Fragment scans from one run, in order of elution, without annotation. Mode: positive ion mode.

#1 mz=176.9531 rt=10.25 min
peak 55.935 I=1
peak 56.965 I=4
peak 58.066 I=3
peak 72.937 I=4
peak 88.021 I=3
peak 90.948 I=3
peak 91.054 I=1
peak 95.049 I=4
peak 97.991 I=1
peak 102.948 I=1
peak 105.033 I=100
peak 113.963 I=6
peak 114.037 I=2
peak 114.091 I=1
peak 114.948 I=1
peak 116.002 I=1
peak 116.975 I=9
peak 119.049 I=7
peak 126.972 I=1
peak 128.950 I=6
peak 131.974 I=7
peak 132.969 I=38
peak 134.985 I=8
peak 138.958 I=1
peak 141.959 I=4
peak 146.961 I=4
peak 148.965 I=1
peak 150.980 I=23
peak 155.933 I=5
peak 155.975 I=21
peak 156.969 I=8
peak 160.965 I=4
peak 161.072 I=1
peak 169.976 I=1

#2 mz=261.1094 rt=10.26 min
peak 89.127 I=6
peak 132.969 I=9
peak 149.996 I=8
peak 160.964 I=6
peak 177.978 I=9
peak 178.974 I=11
peak 193.002 I=24
peak 261.107 I=100

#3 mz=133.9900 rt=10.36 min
peak 51.940 I=1
peak 69.034 I=1
peak 79.009 I=3
peak 80.995 I=1
peak 87.100 I=1
peak 88.014 I=1
peak 88.022 I=1
peak 89.002 I=34
peak 90.001 I=100
peak 90.035 I=1
peak 91.000 I=28
peak 98.007 I=29
peak 99.006 I=77
peak 100.006 I=23
peak 101.011 I=16
peak 103.956 I=1
peak 108.011 I=6
peak 109.011 I=1
peak 110.016 I=4
peak 111.016 I=1
peak 113.017 I=4
peak 117.959 I=11
peak 118.960 I=5
peak 118.968 I=1
peak 119.957 I=28
peak 120.965 I=5
peak 121.957 I=7
peak 122.964 I=1

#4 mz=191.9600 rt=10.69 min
peak 90.903 I=4
peak 107.930 I=1
peak 108.914 I=2
peak 125.940 I=2
peak 126.924 I=1
peak 128.107 I=1
peak 132.925 I=2
peak 132.969 I=4
peak 146.096 I=1
peak 147.091 I=1
peak 149.082 I=2
peak 150.066 I=2
peak 150.077 I=1
peak 150.102 I=8
peak 150.936 I=36
peak 150.981 I=2
peak 151.087 I=1
peak 151.098 I=1
peak 168.946 I=100
peak 169.947 I=1
peak 175.086 I=2
peak 186.957 I=4
peak 191.962 I=8

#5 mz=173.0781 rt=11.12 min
peak 63.013 I=5
peak 140.843 I=5
peak 173.079 I=100

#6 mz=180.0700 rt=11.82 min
peak 54.901 I=3
peak 61.929 I=3
peak 103.931 I=3
peak 105.033 I=100
peak 116.972 I=14
peak 137.082 I=31
peak 138.103 I=6

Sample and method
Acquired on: Q Exactive
Run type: blank
Method: C18 RP-UHPLC positive mode, Q Exactive
Data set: SEED Grants - - Urine
